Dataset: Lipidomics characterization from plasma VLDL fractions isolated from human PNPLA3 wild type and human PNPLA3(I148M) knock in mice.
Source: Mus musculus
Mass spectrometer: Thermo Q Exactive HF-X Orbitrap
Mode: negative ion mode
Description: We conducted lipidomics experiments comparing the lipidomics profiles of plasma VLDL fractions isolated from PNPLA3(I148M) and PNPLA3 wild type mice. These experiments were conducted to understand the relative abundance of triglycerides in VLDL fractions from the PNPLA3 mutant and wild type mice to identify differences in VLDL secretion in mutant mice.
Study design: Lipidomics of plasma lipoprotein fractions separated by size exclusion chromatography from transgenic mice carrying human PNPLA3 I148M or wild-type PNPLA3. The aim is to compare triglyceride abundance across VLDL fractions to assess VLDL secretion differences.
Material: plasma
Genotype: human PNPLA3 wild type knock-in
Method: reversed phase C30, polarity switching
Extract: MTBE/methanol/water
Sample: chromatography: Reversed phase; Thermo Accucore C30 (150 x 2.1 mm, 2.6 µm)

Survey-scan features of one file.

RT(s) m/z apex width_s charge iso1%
1057 550.9448 9.0e4 18 - -
1057 616.8698 7.0e4 11 - -
1057 510.8818 6.6e4 7 - -
1058 232.9319 1.0e5 13 - -
1058 301.5271 7.2e4 8 - -
1059 216.1178 9.9e4 62 - -
1059 482.9575 9.5e4 27 - -
1059 314.1088 6.6e4 6 - -
1060 709.6470 7.6e4 37 - -
1060 244.1066 5.6e4 10 - -
1061 249.0096 1.8e5 4 - -
1061 735.5822 1.2e5 56 - -
1061 329.1583 9.3e4 32 - -
1061 758.9422 8.3e4 11 - -
1061 219.0983 7.3e4 14 - -
1061 467.9482 7.2e4 7 - -
1062 983.8395 1.3e5 8 - -
1062 690.9546 8.5e4 12 - -
1063 468.4504 7.5e4 11 - -
1063 372.1270 7.3e4 13 - -
1064 399.9599 9.7e4 25 - -
1064 208.0725 8.0e4 62 - -
1064 264.9342 7.7e4 14 - -
1064 427.9716 7.5e4 4 - -
1064 346.9970 6.7e4 13 - -
1064 588.8338 5.2e4 6 - -
1065 248.9374 2.2e5 34 - -
1065 285.9092 1.0e5 38 - -
1066 500.9070 8.2e4 7 - -
1066 273.1205 6.4e4 14 - -
1066 386.1298 6.3e4 11 - -
1067 525.4902 5.5e4 5 - -
1068 481.4632 2.3e5 19 - -
1069 554.8736 9.8e4 15 - -
1069 568.8925 9.6e4 25 - -
1069 496.4824 6.8e4 21 - -
1070 248.8303 1.2e5 25 - -
1070 238.0078 8.6e4 59 - -
1070 358.0867 8.1e4 54 - -
1070 228.9638 6.8e4 14 - -
1070 428.1011 6.0e4 7 - -
1071 225.8969 6.3e4 11 - -
1072 317.9656 7.5e4 39 - -
1074 439.8894 8.4e4 12 - -
1074 540.8579 7.4e4 15 - -
1075 249.1157 9.2e4 34 - -
1075 840.9455 8.1e4 39 - -
1076 362.8760 9.2e4 34 - -
1077 427.1562 7.2e4 9 - -
1077 610.8429 7.2e4 22 - -
1077 638.8115 5.6e4 7 - -
1077 1029.8711 5.5e4 7 - -
1077 511.4735 1.2e5 33 - -
1077 455.1518 1.0e5 86 - -
1078 1079.8589 1.2e5 5 1 69
1078 482.9574 7.1e4 11 - -
1079 280.0900 9.6e4 8 - -
1079 306.9192 9.1e4 41 - -
1079 313.0464 7.2e4 9 - -
1079 301.5258 7.1e4 11 - -
1080 550.9446 7.3e4 9 - -
1081 760.6083 1.5e5 7 1 77
1082 230.0412 8.4e4 51 - -
1082 551.5414 7.7e4 15 - -
1082 228.9054 7.2e4 9 - -
1083 266.9104 6.2e4 5 - -
1084 550.8803 9.7e4 29 - -
1084 528.4702 8.3e4 6 - -
1084 582.8817 9.2e4 18 - -
1084 287.0695 9.0e4 27 - -
1084 467.9482 8.6e4 23 - -
1084 640.8105 6.3e4 6 - -
1085 713.6205 7.7e4 27 - -
1086 248.8299 1.1e5 86 - -
1086 253.0893 7.4e4 10 - -
1086 484.9546 7.2e4 10 - -
1087 498.7852 1.7e5 9 - -
1089 259.9357 7.6e4 4 - -
1089 273.1204 6.9e4 9 - -
1090 554.8740 6.9e4 14 - -
1091 203.0205 1.1e5 39 - -
1091 538.9264 1.1e5 173 - -
1091 225.8969 9.2e4 21 - -
1091 482.9570 8.9e4 7 - -
1091 262.9897 8.4e4 27 - -
1091 624.8597 8.4e4 52 - -
1091 209.9264 5.6e4 19 - -
1091 736.5841 5.6e4 6 - -
1091 248.7294 1.3e5 12 - -
1092 552.9428 7.8e4 22 - -
1092 772.9570 5.8e4 7 - -
1093 734.5925 1.7e5 4 - -
1093 238.0077 7.3e4 13 - -
1093 560.8756 6.7e4 4 - -
1093 411.3849 5.5e4 8 - -
1094 247.7959 9.1e4 10 - -
1095 495.4789 2.0e5 72 - -
1095 290.1194 1.1e5 81 - -
1095 413.0905 9.6e4 46 - -
1095 385.9392 7.2e4 8 - -
1095 344.0908 6.9e4 9 - -
1096 528.4701 8.0e4 9 - -
1096 386.1298 6.7e4 7 - -
1097 219.0984 1.0e5 54 - -
1097 656.8867 9.2e4 12 - -
1098 731.6226 9.4e4 52 - -
1098 556.5008 6.2e4 6 - -
1099 414.1246 1.1e5 31 - -
1099 362.9414 9.7e4 92 - -
1100 840.9455 7.7e4 8 - -
1101 248.9493 2.3e5 77 - -
1101 232.9319 1.1e5 22 - -
1101 249.1192 1.1e5 74 - -
1101 534.9321 5.2e4 12 - -
1102 244.1065 8.1e4 20 - -
1102 736.5857 6.7e4 13 - -
1103 492.8565 5.3e4 10 - -
1104 224.8168 1.7e5 23 - -
1104 856.6888 1.5e5 5 - -
1104 582.9088 8.7e4 43 - -
1104 927.6787 7.8e4 6 - -
1104 640.8095 6.7e4 17 - -
1104 920.9515 5.1e4 7 - -
1105 285.9091 1.0e5 25 - -
1105 278.1109 8.6e4 81 - -
1106 264.9343 9.5e4 30 - -
1106 301.5262 6.4e4 22 - -
1107 238.9318 8.5e4 15 - -
1107 248.9325 8.2e4 7 - -
1108 554.8735 1.1e5 18 - -
1108 266.9104 9.6e4 20 - -
1108 372.1270 9.2e4 35 - -
1108 483.4426 8.7e4 23 - -
1108 536.8640 7.0e4 4 - -
1108 468.4513 5.5e4 8 - -
1109 1079.8576 1.7e5 9 1 65
1109 528.4698 8.5e4 10 - -
1109 793.6293 8.4e4 21 - -
1109 386.1293 7.4e4 6 - -
1109 400.1087 6.5e4 5 - -
1110 231.0484 9.8e4 54 - -
1110 1001.8449 9.1e4 5 - -
1110 371.9016 9.1e4 140 - -
1110 374.9068 8.8e4 9 - -
1110 510.4973 8.5e4 13 - -
1110 346.9973 8.4e4 18 - -
1110 385.9391 7.9e4 18 - -
1111 1028.8667 1.7e5 10 - -
1111 991.9029 1.2e5 6 - -
1111 654.8256 1.1e5 30 - -
1111 762.6024 8.9e4 39 - -
1111 384.0832 7.7e4 6 - -
1111 306.9194 7.6e4 32 - -
1111 213.0990 7.4e4 7 - -
1111 236.1056 7.2e4 13 - -
1112 482.9575 1.0e5 48 - -
1112 304.9143 6.7e4 7 - -
1113 690.9552 1.1e5 28 - -
1114 567.5365 8.7e4 16 - -
1114 208.0724 7.2e4 12 - -
1115 701.5846 1.1e5 99 - -
1115 428.1017 7.5e4 26 - -
1115 212.9879 7.5e4 24 - -
1116 772.9582 8.2e4 35 - -
1116 472.9357 6.5e4 11 - -
1117 264.9343 8.5e4 11 - -
1117 920.9505 7.2e4 10 - -
1117 325.9560 5.0e4 9 - -
1118 557.8332 1.0e5 7 - -
1119 348.8698 2.1e5 7 - -
1119 838.9483 1.5e5 47 - -
1119 498.7850 1.2e5 7 - -
1119 652.8282 9.5e4 8 - -
1119 411.3849 8.1e4 11 - -
1119 536.8637 7.0e4 9 - -
1121 238.0077 8.7e4 17 - -
1121 247.7960 8.6e4 57 - -
1121 262.9894 8.5e4 20 - -
1122 248.9369 1.9e5 7 - -
1122 798.6071 9.4e4 16 - -
1122 1029.8712 7.8e4 7 - -
1122 294.1793 6.8e4 14 - -
1123 680.6205 1.9e5 6 1 51
1123 554.8739 7.3e4 11 - -
1123 748.6118 7.1e4 9 - -
1123 528.4698 8.3e4 6 - -
1124 656.8857 9.4e4 8 - -
1124 540.8579 8.4e4 15 - -
1124 457.1666 7.7e4 5 - -
1124 639.5920 5.9e4 10 - -
1125 362.9415 1.1e5 48 - -
1125 329.1584 9.7e4 64 - -
1125 840.9456 8.5e4 55 - -
1125 624.8601 8.5e4 40 - -
1125 556.5012 8.2e4 5 - -
1125 372.1271 6.3e4 13 - -
1125 500.4389 5.4e4 7 - -
1126 314.1088 8.8e4 12 - -
1126 399.9600 7.1e4 39 - -
1126 285.9675 6.4e4 5 - -
1127 731.6228 9.3e4 20 - -
1128 301.5285 6.0e4 6 - -
1129 224.8202 1.4e5 21 - -
1130 285.9093 7.8e4 12 - -
1130 510.8820 7.6e4 10 - -
1130 525.4902 6.6e4 9 - -
1131 248.9368 1.7e5 9 - -
1131 511.4736 9.5e4 32 - -
1131 344.0908 9.3e4 18 - -
1131 510.4976 6.9e4 9 - -
1132 762.6022 1.1e5 26 - -
1132 439.8891 7.4e4 15 - -
1133 539.5050 1.6e5 46 - -
1133 656.8226 8.8e4 94 - -
1133 798.6073 8.4e4 16 - -
1133 565.5565 7.4e4 20 - -
1133 534.9312 7.1e4 10 - -
1133 719.5875 6.4e4 10 - -
1134 709.6479 9.2e4 11 - -
1134 313.0465 8.8e4 34 - -
1134 244.1065 7.1e4 15 - -
1134 346.9977 6.6e4 4 - -
1135 652.8286 1.1e5 20 - -
1135 793.6293 7.6e4 14 - -
1135 273.1206 7.3e4 9 - -
1136 224.8177 1.4e5 5 - -
1136 241.0946 5.8e4 19 - -
1137 231.0484 1.1e5 37 - -
1137 509.4942 1.9e5 76 - -
1137 236.9297 1.5e5 27 - -
1138 209.9266 8.0e4 22 - -
1139 356.9014 1.0e5 29 - -
1139 258.9165 8.8e4 10 - -
1140 304.1266 8.8e4 6 - -
1140 292.0902 7.6e4 16 - -
1141 498.7845 1.9e5 7 - -
1141 334.0269 6.2e4 4 - -
1141 244.1066 5.9e4 11 - -
1141 411.3846 5.8e4 6 - -
1142 510.4979 1.0e5 11 - -
1142 230.0413 9.1e4 138 - -
1142 225.8970 8.8e4 10 - -
1143 250.1590 1.1e5 111 - -
1143 266.9104 9.6e4 8 - -
1143 743.5953 8.3e4 9 - -
1143 550.9451 7.7e4 36 - -
1144 386.1298 7.6e4 12 - -
1144 238.0077 6.8e4 17 - -
1144 1029.8715 6.3e4 12 - -
1144 365.1350 6.3e4 6 - -
1144 428.1023 6.0e4 15 - -
1144 208.0726 6.4e4 12 - -
1145 224.8199 1.6e5 20 - -
1145 278.1109 8.8e4 14 - -
1145 656.8230 6.5e4 3 - -
1146 384.9487 1.6e5 17 - -
1146 514.8936 9.3e4 56 - -
1147 385.9391 8.8e4 36 - -
1147 639.5926 8.0e4 15 - -
1147 656.8860 7.4e4 13 - -
1147 286.1156 5.0e4 11 - -
1148 762.6237 1.6e5 5 1 50
1148 301.5281 7.8e4 13 - -
1149 273.1205 8.3e4 13 - -
1149 374.9068 7.5e4 6 - -
1149 439.8891 6.6e4 15 - -
1150 227.1152 7.1e4 5 - -
1151 356.9011 1.1e5 7 - -
1151 500.4389 8.5e4 9 - -
1152 560.8766 1.4e5 5 - -
1152 425.4006 1.0e5 13 - -
1152 414.1247 8.0e4 43 - -
1152 245.9890 5.8e4 4 - -
1153 920.9519 6.3e4 10 - -
1154 719.5869 7.7e4 22 - -
1155 756.9454 1.0e5 103 - -
1155 292.0902 8.3e4 17 - -
1155 427.1563 6.6e4 26 - -
1156 584.5328 1.0e5 7 - -
1156 624.8594 8.8e4 11 - -
1157 554.8743 1.2e5 11 - -
1157 219.0984 9.5e4 31 - -
1157 485.1615 6.3e4 8 - -
1158 568.8928 1.1e5 89 - -
1158 654.8261 1.0e5 25 - -
1158 207.9309 8.6e4 67 - -
1158 203.0205 8.2e4 41 - -
1159 264.9344 1.0e5 16 - -
1159 249.2142 7.7e4 10 - -
1159 652.8295 7.5e4 6 - -
1159 541.4831 7.4e4 10 - -
1159 262.1235 6.7e4 11 - -
1160 798.6070 1.1e5 75 - -
1160 579.5727 7.0e4 13 - -
1161 498.7849 1.6e5 15 - -
1161 550.9449 7.7e4 7 - -
1161 301.5253 7.5e4 16 - -
1162 442.8948 6.0e4 13 - -
1163 249.1158 1.1e5 4 - -
1163 455.4112 8.6e4 19 - -
1163 400.1086 7.1e4 4 - -
1164 793.6290 8.4e4 18 - -
1164 540.9244 7.1e4 10 - -
1164 229.9375 6.5e4 6 - -
1166 348.8698 2.5e5 9 - -
1166 523.5099 1.8e5 89 - -
1166 208.0726 8.9e4 4 - -
1166 736.5847 8.1e4 5 - -
1166 300.9759 7.6e4 14 - -
1166 285.9095 7.1e4 8 - -
1166 225.8969 6.7e4 9 - -
1166 208.0494 6.6e4 6 - -
1166 352.8543 1.5e5 7 - -
1166 258.9164 1.2e5 7 - -
1166 500.7850 1.2e5 5 - -
1166 356.9012 1.1e5 10 - -
1166 496.4830 5.8e4 9 - -
1167 399.9601 8.1e4 32 - -
1167 550.9447 7.1e4 11 - -
1167 262.0753 6.4e4 4 - -
1167 229.1083 5.5e4 4 - -
1168 247.7959 7.5e4 5 - -
1168 212.9107 6.8e4 14 - -
1169 656.8863 8.0e4 28 - -
1169 510.4974 7.6e4 24 - -
1169 411.3848 6.1e4 5 - -
1170 1011.8711 8.5e4 14 - -
1170 375.1644 8.1e4 10 - -
1170 236.1057 8.1e4 11 - -
1170 367.9073 6.1e4 12 - -
1171 840.9464 9.2e4 5 - -
1172 455.4110 9.0e4 4 - -
1172 262.9896 7.7e4 37 - -
1172 582.8799 5.9e4 6 - -
1173 536.9292 1.1e5 68 - -
1173 743.5960 8.2e4 26 - -
1173 556.8729 9.3e4 8 - -
1173 344.0908 7.7e4 6 - -
1173 640.8110 7.5e4 10 - -
1174 292.0903 8.6e4 9 - -
1174 521.9145 7.1e4 5 - -
1174 228.9053 6.3e4 6 - -
1175 200.9191 1.3e5 30 - -
1175 428.1013 9.4e4 13 - -
1175 852.9650 8.0e4 12 - -
1175 365.1350 6.1e4 14 - -
1176 482.9575 1.1e5 18 - -
1176 456.8980 9.8e4 13 - -
1177 224.8176 1.6e5 25 - -
1177 247.0942 8.1e4 8 - -
1177 536.8639 8.1e4 39 - -
1178 250.1588 7.2e4 4 - -
1178 204.9699 6.8e4 9 - -
1178 399.1504 6.3e4 10 - -
1178 385.1346 6.2e4 6 - -
1179 472.9361 8.2e4 21 - -
1179 522.9107 5.4e4 13 - -
1180 248.7295 1.1e5 40 - -
1180 372.1270 1.0e5 57 - -
1180 411.3848 7.9e4 7 - -
1180 442.8949 7.6e4 14 - -
1180 221.1543 5.8e4 8 - -
1181 618.8677 1.4e5 11 - -
1181 317.9656 1.0e5 146 - -
1181 566.5607 5.6e4 10 - -
1183 346.8721 2.4e5 4 - -
1183 348.8699 2.1e5 4 - -
1183 455.4113 6.6e4 11 - -
1184 224.8215 1.4e5 20 - -
1184 313.0466 1.0e5 39 - -
1184 654.8257 7.9e4 14 - -
1184 640.8106 7.1e4 10 - -
1185 840.9462 9.1e4 11 - -
1185 439.8888 8.1e4 8 - -
1186 539.5053 9.5e4 51 - -
1186 719.5872 9.5e4 36 - -
1186 524.5132 9.3e4 19 - -
1186 213.0991 8.3e4 23 - -
1186 285.9676 8.1e4 17 - -
1186 276.1037 6.2e4 5 - -
1187 656.8230 1.0e5 14 - -
1187 208.0493 7.7e4 8 - -
1187 383.1184 6.4e4 8 - -
1188 264.9343 8.7e4 16 - -
1188 736.5861 1.1e5 14 1 57
1188 762.6025 1.1e5 41 - -
1188 262.1237 7.1e4 10 - -
1189 483.4428 1.3e5 30 - -
1189 709.6470 1.1e5 77 - -
1189 313.0466 1.0e5 28 - -
1189 514.8936 8.8e4 5 - -
1189 314.1089 8.2e4 27 - -
1190 421.9424 7.7e4 26 - -
1192 247.7961 8.6e4 19 - -
1193 207.9309 5.3e4 6 - -
1194 243.0603 1.1e5 42 - -
1194 362.9414 9.5e4 52 - -
1194 371.1686 7.6e4 10 - -
1194 411.3844 6.9e4 8 - -
1194 266.9105 6.6e4 20 - -
